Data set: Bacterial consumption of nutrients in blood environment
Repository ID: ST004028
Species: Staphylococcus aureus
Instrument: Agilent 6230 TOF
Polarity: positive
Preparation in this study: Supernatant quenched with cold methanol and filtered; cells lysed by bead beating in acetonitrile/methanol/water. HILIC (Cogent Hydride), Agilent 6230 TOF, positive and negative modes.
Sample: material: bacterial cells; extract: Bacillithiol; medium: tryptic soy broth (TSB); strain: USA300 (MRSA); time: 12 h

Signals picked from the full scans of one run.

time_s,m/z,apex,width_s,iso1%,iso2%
266,580.340,7.8e3,8,-,-
266,132.104,7.4e3,38,-,-
266,358.232,6.1e3,14,-,-
267,384.343,6.0e3,10,-,-
267,562.257,5.6e3,47,-,-
268,220.174,1.6e4,12,-,-
268,747.505,6.1e3,6,-,-
269,458.388,7.9e3,10,-,-
269,178.128,7.1e3,6,-,-
269,376.272,5.7e3,5,-,-
269,430.704,5.4e3,61,-,-
270,355.288,3.4e4,151,-,-
270,517.253,3.2e4,73,-,-
270,176.096,6.3e3,6,-,-
270,539.322,5.5e3,9,-,-
271,148.044,1.0e4,19,-,-
271,465.262,8.1e3,90,-,-
271,324.332,6.6e3,22,-,-
272,399.206,1.0e4,68,-,-
272,580.354,8.4e3,12,-,-
272,408.314,6.6e3,84,-,-
272,318.249,6.3e3,8,-,-
272,387.148,5.8e3,8,-,-
273,440.221,3.6e4,55,40,-
273,270.322,1.8e4,17,-,-
274,80.948,3.9e4,115,-,-
274,466.431,1.5e4,14,-,-
274,510.287,7.4e3,7,-,-
274,83.046,6.2e3,8,-,-
274,148.100,6.1e3,7,-,-
275,360.984,2.7e4,78,-,-
275,298.353,2.4e4,14,23,-
275,322.244,1.2e4,17,-,-
275,327.215,6.5e3,51,-,-
275,436.220,5.8e3,30,-,-
275,274.260,5.6e3,14,-,-
276,110.058,2.6e4,108,-,-
276,82.945,1.3e4,114,-,-
276,133.129,1.2e4,36,-,-
276,437.243,9.9e3,43,-,-
